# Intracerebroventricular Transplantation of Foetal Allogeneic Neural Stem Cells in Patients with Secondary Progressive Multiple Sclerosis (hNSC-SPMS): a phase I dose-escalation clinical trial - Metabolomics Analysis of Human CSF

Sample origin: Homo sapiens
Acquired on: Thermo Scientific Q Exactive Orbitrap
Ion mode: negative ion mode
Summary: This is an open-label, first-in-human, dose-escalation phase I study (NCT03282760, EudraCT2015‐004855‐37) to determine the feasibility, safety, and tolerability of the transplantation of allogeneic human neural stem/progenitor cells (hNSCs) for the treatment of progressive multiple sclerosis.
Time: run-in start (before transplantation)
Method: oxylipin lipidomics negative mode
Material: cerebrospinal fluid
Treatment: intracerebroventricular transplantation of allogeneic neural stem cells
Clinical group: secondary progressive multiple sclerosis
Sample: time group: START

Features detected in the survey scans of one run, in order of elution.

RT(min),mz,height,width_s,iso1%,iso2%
1.11,184.062,2.0e4,5,-,-
1.12,177.103,2.3e4,7,-,-
1.13,112.050,3.4e4,64,-,-
1.13,137.023,2.7e4,35,-,-
1.13,584.139,2.4e4,6,-,-
1.13,250.120,2.0e4,8,-,-
1.13,165.019,5.6e4,7,-,-
1.14,172.991,1.2e5,7,-,-
1.14,335.960,2.3e4,4,-,-
1.15,176.046,2.4e4,10,-,-
1.15,143.034,2.2e4,3,-,-
1.15,131.043,2.1e4,21,-,-
1.15,129.029,2.0e4,6,-,-
1.15,156.998,1.9e4,2,-,-
1.15,263.104,8.1e4,5,-,-
1.15,186.929,4.8e4,51,-,-
1.15,169.086,2.5e4,23,-,-
1.15,256.130,2.3e4,6,-,-
1.15,258.136,2.2e4,6,-,-
1.15,196.072,2.1e4,4,-,-
1.15,214.073,2.0e4,8,-,-
1.15,162.048,2.0e4,4,-,-
1.15,139.016,2.0e4,7,-,-
1.16,229.144,2.2e4,6,-,-
1.17,171.946,2.3e4,10,-,-
1.17,116.034,2.2e4,6,-,-
1.17,297.244,2.1e4,4,-,-
1.17,260.115,2.0e4,8,-,-
1.17,155.070,2.0e4,4,-,-
1.17,215.129,2.0e4,3,-,-
1.17,151.087,6.0e4,67,-,-
1.17,339.920,3.8e4,50,-,-
1.17,244.998,3.2e4,4,-,-
1.17,137.046,2.5e4,6,-,-
1.17,595.121,2.2e4,8,-,-
1.18,251.115,2.7e4,24,-,-
1.18,200.093,2.5e4,23,-,-
1.18,260.916,2.4e4,23,-,-
1.18,326.903,2.3e4,14,-,-
1.18,195.088,2.1e4,6,-,-
1.18,123.945,2.1e4,17,-,-
1.18,163.051,2.1e4,6,-,-
1.19,202.964,2.1e4,4,-,-
1.19,156.077,2.0e4,9,-,-
1.20,141.055,2.1e4,4,-,-
1.21,226.007,4.2e4,6,-,-
1.21,227.004,3.0e4,6,-,-
1.21,152.904,2.0e4,6,-,-
1.21,136.893,4.5e4,7,-,-
1.21,365.888,2.6e4,20,-,-
1.22,225.007,3.0e5,6,-,-
1.22,254.917,2.2e4,12,-,-
1.22,229.874,2.0e4,7,-,-
1.22,189.854,1.9e4,4,-,-
1.23,125.899,2.3e4,11,-,-
1.23,114.074,1.9e4,2,-,-
1.24,137.071,2.1e5,70,-,-
1.24,197.043,3.7e4,13,-,-
1.24,187.014,2.3e4,8,-,-
1.24,202.964,2.0e4,4,-,-
1.24,141.030,2.0e4,5,-,-
1.25,297.901,2.7e4,26,-,-
1.25,396.891,2.0e4,10,-,-
1.25,258.916,1.9e4,6,-,-
1.25,310.931,2.3e4,26,-,-
1.25,258.136,2.0e4,4,-,-
1.26,195.113,4.3e4,83,-,-
1.27,183.113,5.8e4,69,-,-
1.27,196.971,2.0e4,4,-,-
1.27,180.912,2.6e4,38,-,-
1.28,286.970,2.1e4,6,-,-
1.28,257.104,1.9e4,8,-,-
1.29,169.097,6.9e4,76,-,-
1.30,261.914,4.8e4,72,-,-
1.30,128.071,2.9e4,77,-,-
1.30,215.129,2.0e4,2,-,-
1.30,205.073,1.9e4,4,-,-
1.31,250.156,2.4e4,39,-,-
1.31,199.058,2.2e4,2,-,-
1.31,204.966,2.0e4,6,-,-
1.31,391.073,1.9e4,6,-,-
1.31,131.070,1.1e5,35,-,-
1.31,184.097,3.5e4,57,-,-
1.31,168.066,2.4e4,66,-,-
1.32,233.947,3.8e4,67,-,-
1.33,185.027,1.1e5,8,-,-
1.33,136.893,4.1e4,3,-,-
1.33,309.857,2.3e4,10,-,-
1.33,196.894,3.9e4,79,-,-
1.33,595.121,2.3e4,7,-,-
1.33,152.894,2.2e4,10,-,-
1.33,186.113,2.0e4,4,-,-
1.34,164.956,4.9e4,82,-,-
1.34,198.113,2.1e4,4,-,-
1.35,239.140,2.3e4,27,-,-
1.35,116.034,2.1e4,6,-,-
1.35,320.887,1.9e4,6,-,-
1.35,146.081,3.9e4,58,-,-
1.35,152.904,2.3e4,19,-,-
1.35,250.120,1.9e4,7,-,-
1.36,237.099,2.0e4,3,-,-
1.37,150.982,3.7e4,47,-,-
1.37,230.955,2.0e4,7,-,-
1.37,264.136,2.0e4,6,-,-
1.37,329.901,4.2e4,73,-,-
1.38,190.928,1.4e5,63,-,-
1.38,152.978,5.8e4,69,-,-
1.38,307.856,3.7e4,48,-,-
1.38,661.998,2.1e4,3,-,-
1.38,660.001,2.1e4,3,-,-
1.39,207.931,1.4e5,61,-,-
1.39,253.955,5.9e4,69,-,-
1.39,225.124,3.2e4,62,-,-
1.39,196.885,2.5e4,20,-,-
1.39,645.131,2.0e4,3,-,-
1.39,447.082,1.9e4,2,-,-
1.39,146.938,1.7e5,65,-,-
1.39,126.055,1.5e5,77,-,-
1.39,235.926,1.4e5,64,-,-
1.39,156.894,7.0e4,150,-,-
1.39,136.893,3.9e4,16,-,-
1.39,596.010,2.5e4,13,-,-
1.39,587.979,2.4e4,13,-,-
1.39,141.055,2.0e4,9,-,-
1.40,235.944,1.1e5,70,-,-
1.40,102.947,5.9e4,68,-,-
1.40,206.972,4.1e4,60,-,-
1.40,182.082,3.6e4,89,-,-
1.40,303.989,3.4e4,41,-,-
1.41,178.977,1.6e5,66,-,-
1.41,141.066,1.0e5,71,-,-
1.41,179.936,7.1e4,57,-,-
1.41,236.140,4.8e4,68,-,-
1.41,216.124,3.6e4,146,-,-
1.41,155.892,2.9e4,56,-,-
1.41,281.950,2.6e4,18,-,-
1.41,145.930,3.8e4,67,-,-
1.41,177.103,2.3e4,50,-,-
1.42,248.140,3.4e4,66,-,-
1.42,257.914,3.1e4,15,-,-
1.42,231.967,2.2e4,4,-,-
1.43,181.897,3.1e4,61,-,-
1.43,187.941,2.4e4,24,-,-
1.43,110.060,2.0e4,14,-,-
1.43,118.050,4.9e4,69,-,-
1.43,249.978,2.9e4,23,-,-
1.43,286.970,2.3e4,8,-,-
1.43,323.885,2.1e4,18,-,-
1.43,164.071,2.0e4,4,-,-
1.44,189.007,3.8e4,25,-,-
1.45,140.071,1.2e5,85,-,-
1.45,193.098,4.2e4,69,-,-
1.45,150.012,2.2e4,18,-,-
1.45,297.244,2.2e4,8,-,-
1.46,180.923,2.4e4,26,-,-
1.46,237.136,2.2e4,23,-,-
1.47,223.109,2.4e4,46,-,-
1.47,267.072,2.0e4,16,-,-
1.47,196.971,1.9e4,4,-,-
1.47,143.045,9.4e4,76,-,-
1.47,264.136,2.2e4,18,-,-
1.47,447.064,2.1e4,19,-,-
1.47,240.911,1.9e4,7,-,-
1.48,153.102,7.3e4,75,-,-
1.48,403.972,3.4e4,6,-,-
1.48,132.066,3.1e4,51,-,-
1.48,209.129,3.1e4,84,-,-
1.48,266.151,2.5e4,24,-,-
1.48,146.024,2.4e4,8,-,-
1.48,221.129,2.1e4,3,-,-
1.48,347.920,2.1e4,4,-,-
1.49,210.124,3.4e4,61,-,-
1.49,291.885,3.3e4,12,-,-
1.49,173.071,2.2e4,13,-,-
1.49,311.943,1.2e5,6,-,-
1.49,357.948,5.6e4,7,-,-
1.49,302.996,4.7e4,6,-,-
1.49,301.914,4.2e4,7,-,-
1.49,479.970,3.5e4,4,-,-
1.49,355.969,3.5e4,6,-,-
1.49,139.087,3.0e4,72,-,-
1.49,284.956,3.0e4,4,-,-
1.49,152.071,2.8e4,77,-,-
1.49,283.948,2.7e4,4,-,-
1.49,190.949,2.5e4,20,-,-
1.49,156.998,2.2e4,28,-,-
1.49,237.124,1.9e4,8,-,-
1.50,213.025,1.7e5,6,-,-
1.50,146.960,1.7e5,78,-,-
1.50,329.953,1.1e5,6,-,-
1.50,411.959,1.1e5,6,20,-
1.50,167.019,1.0e5,6,-,-
1.50,315.949,6.2e4,6,-,-
1.50,300.999,4.5e4,6,-,-
1.50,255.953,3.2e4,6,-,-
1.50,328.995,2.7e4,5,-,-
1.50,202.108,2.7e4,70,-,-
1.50,172.097,2.6e4,25,-,-
1.50,302.922,2.3e4,3,-,-
1.51,312.951,1.4e5,6,-,-
1.51,154.086,5.7e4,146,-,-
1.51,213.124,2.3e4,31,-,-
1.51,110.060,2.1e4,13,-,-
1.53,191.082,4.4e4,63,-,-
1.53,201.113,2.3e4,19,-,-
1.53,199.062,1.9e4,6,-,-
1.53,155.082,1.4e5,70,-,-
1.53,182.093,8.5e4,65,-,-
1.53,124.039,6.0e4,67,-,-
1.54,222.125,5.0e4,65,-,-
1.54,234.125,3.8e4,64,-,-
1.54,207.113,3.7e4,66,-,-
1.54,180.113,2.6e4,55,-,-
1.55,143.082,3.5e4,60,-,-
1.55,209.093,3.2e4,60,-,-
1.55,250.120,2.3e4,32,-,-
1.55,231.967,2.1e4,6,-,-
1.55,179.082,7.2e4,68,-,-
1.55,129.066,4.4e4,60,-,-
1.56,108.044,6.7e4,69,-,-
1.57,231.931,3.0e4,144,-,-
1.57,196.885,2.1e4,16,-,-
1.57,224.104,3.7e4,62,-,-
1.57,132.044,2.6e4,66,-,-
1.57,551.148,2.4e4,28,-,-
1.57,145.076,1.9e4,2,-,-
1.58,152.082,4.2e4,67,-,-
1.58,150.012,2.3e4,6,-,-
1.58,278.151,2.0e4,4,-,-
1.58,202.964,2.4e4,31,-,-
1.58,107.060,1.9e4,8,-,-
1.59,127.087,2.2e5,65,-,-
1.59,127.869,3.0e4,20,-,-
1.59,116.034,2.5e4,17,-,-
1.59,277.131,1.9e4,2,-,-
1.60,297.901,2.4e4,10,-,-
1.61,181.098,7.9e4,69,-,-
1.61,183.077,6.5e4,68,-,-
1.61,168.113,5.4e4,63,-,-
1.61,122.060,2.6e4,67,-,-
1.61,584.139,2.2e4,28,-,-
1.61,214.098,2.0e4,6,-,-
1.61,163.087,8.5e4,65,-,-
1.61,170.093,4.6e4,62,-,-
1.61,222.088,4.6e4,63,-,-
1.61,198.088,4.2e4,64,-,-
1.61,185.092,3.5e4,61,-,-
1.61,252.135,2.4e4,35,-,-
1.61,156.077,2.3e4,32,-,-
1.61,199.108,2.3e4,35,-,-
1.62,140.082,3.1e4,65,-,-
1.62,260.916,2.2e4,5,-,-
1.62,198.936,2.5e4,45,-,-
1.62,596.010,2.4e4,9,-,-
1.63,123.055,2.3e5,72,-,-
1.63,153.066,9.3e4,68,-,-
1.63,223.120,3.1e4,54,-,-
1.63,231.967,2.2e4,11,-,-
1.63,207.050,2.1e4,4,-,-
1.63,223.375,2.1e4,4,-,-
1.63,216.114,2.0e4,15,-,-
1.64,229.144,2.2e4,9,-,-
1.64,200.949,2.2e4,10,-,-
1.64,309.857,2.2e4,17,-,-
1.64,129.029,2.0e4,16,-,-
1.64,138.055,1.3e5,69,-,-
1.64,218.093,4.0e4,64,-,-
1.65,183.912,3.0e4,47,-,-
1.65,155.902,2.5e4,53,-,-
1.65,237.136,2.0e4,6,-,-
1.66,190.949,2.5e4,55,-,-
1.66,257.914,2.5e4,25,-,-
1.66,197.902,2.1e4,19,-,-
1.67,194.093,1.2e5,65,-,-
1.67,255.135,3.0e4,65,-,-
1.67,175.087,2.6e4,57,-,-
1.67,196.072,2.4e4,19,-,-
1.67,179.071,2.1e4,21,-,-
1.67,167.045,2.1e4,8,-,-
1.67,136.931,2.1e4,8,-,-
1.68,177.066,4.1e4,66,-,-
1.68,209.104,3.3e4,63,-,-
1.68,208.072,2.1e4,5,-,-
1.68,187.006,1.8e5,12,-,-
1.68,211.108,3.0e4,54,-,-
1.68,229.069,2.3e4,19,-,-
1.68,744.141,1.9e4,6,-,-
1.69,167.082,1.0e5,69,-,-
1.69,247.120,5.5e4,65,-,-
1.69,195.077,3.5e4,67,-,-
1.69,310.855,3.0e4,48,-,-
1.70,206.093,9.9e4,64,-,-
1.70,208.109,7.7e4,66,-,-
1.70,236.104,4.3e4,65,-,-
1.70,157.061,4.0e4,68,-,-
1.70,176.046,2.9e4,25,-,-
1.70,154.927,2.1e4,7,-,-
1.70,248.115,2.1e4,15,-,-
1.70,138.074,1.9e4,2,-,-
1.70,256.130,2.4e4,33,-,-
1.70,323.885,2.2e4,10,-,-
1.71,192.077,6.9e4,65,-,-
1.71,239.903,5.7e4,61,-,-
1.71,163.050,2.9e4,27,-,-
1.71,141.029,2.7e4,34,-,-
1.71,158.035,2.6e4,24,-,-
1.71,181.061,2.4e4,21,-,-
1.71,136.016,2.3e4,4,-,-
1.71,135.019,2.2e4,19,-,-
1.71,145.076,2.0e4,4,-,-
1.72,197.093,5.6e4,70,-,-
1.72,114.074,2.3e4,33,-,-
1.73,204.077,3.6e4,63,-,-
1.73,151.039,3.2e4,12,-,-
1.73,156.958,2.2e4,32,-,-
1.73,223.376,2.2e4,3,-,-
1.73,239.445,2.2e4,2,-,-
1.73,117.059,2.1e4,3,-,-
1.73,181.072,2.0e4,6,-,-
1.73,431.124,2.0e4,5,-,-
1.74,151.050,1.4e5,67,-,-
1.74,119.034,7.6e4,22,-,-
1.74,233.104,5.6e4,64,-,-
1.74,238.120,2.9e4,48,-,-
1.74,213.088,2.2e4,13,-,-
1.74,220.109,6.9e4,67,-,-
1.74,171.077,4.0e4,61,-,-
1.74,241.119,3.8e4,63,-,-
1.74,186.067,2.8e4,24,-,-
1.74,137.046,2.5e4,30,-,-
1.74,291.147,2.1e4,4,-,-
1.75,166.098,1.1e5,66,-,-
1.75,104.042,2.7e4,35,-,-
1.75,214.098,2.1e4,8,-,-
1.75,208.072,2.0e4,11,-,-
1.75,265.131,2.0e4,6,-,-
1.76,122.071,2.9e4,64,-,-
1.76,165.066,9.5e4,67,-,-
1.76,161.071,4.1e4,68,-,-
1.76,156.066,3.5e4,65,-,-
1.76,110.043,3.3e4,67,-,-
1.76,172.051,3.1e4,29,-,-
1.76,251.115,2.8e4,28,-,-
1.76,263.115,2.5e4,18,-,-
1.76,277.131,2.0e4,5,-,-
1.76,266.151,2.0e4,3,-,-
1.77,179.093,4.1e4,67,-,-
1.77,150.030,3.7e4,27,-,-
1.77,210.088,3.6e4,63,-,-
1.77,191.057,3.0e4,27,-,-
1.77,205.098,2.7e4,64,-,-
1.77,118.965,2.6e4,59,-,-
1.77,170.081,2.5e4,33,-,-
1.77,142.061,2.4e4,6,-,-
1.77,160.062,2.2e4,7,-,-
1.77,567.089,2.1e4,3,-,-
1.77,173.071,2.0e4,7,-,-
1.78,168.077,7.2e4,66,-,-
1.78,164.930,3.5e4,62,-,-
1.78,149.054,2.0e4,12,-,-
1.80,180.077,7.3e4,66,-,-
1.80,136.893,3.6e4,10,-,-
1.80,195.088,2.7e4,35,-,-
1.80,108.055,2.6e4,64,-,-
1.80,246.100,2.3e4,14,-,-
1.80,212.104,3.0e4,63,-,-
1.80,274.131,2.8e4,33,-,-
1.81,150.066,3.1e5,69,-,-
1.81,149.071,1.5e5,69,-,-
1.81,134.071,5.0e4,66,-,-
1.82,188.082,8.0e4,66,-,-
1.82,147.055,7.9e4,67,-,-
1.82,235.120,5.3e4,65,-,-
1.82,244.120,4.3e4,31,-,-
1.82,205.073,3.3e4,29,-,-
1.82,212.094,3.0e4,24,-,-
1.82,258.136,2.5e4,27,-,-
1.82,115.029,2.5e4,8,-,-
1.82,237.099,2.5e4,32,-,-
1.82,204.966,2.2e4,17,-,-
1.82,131.060,4.7e4,68,-,-
1.82,219.088,4.4e4,27,-,-
1.82,228.089,3.6e4,31,-,-
1.82,194.924,3.4e4,96,-,-
1.82,232.109,3.4e4,59,-,-
1.82,231.088,3.3e4,32,-,-
1.82,272.116,2.8e4,8,-,-
1.82,210.078,2.7e4,12,-,-
1.82,174.077,2.7e4,29,-,-
1.82,260.115,2.7e4,25,-,-
1.82,162.078,2.5e4,9,-,-
1.82,281.950,2.4e4,32,-,-
1.82,122.024,2.1e4,41,-,-
1.82,159.056,2.0e4,12,-,-
1.83,105.044,8.1e4,70,-,-
1.83,127.014,3.2e4,107,-,-
1.83,200.082,2.6e4,27,-,-
1.83,281.968,1.9e4,4,-,-
1.84,169.050,2.5e4,34,-,-
1.84,200.949,1.9e4,5,-,-
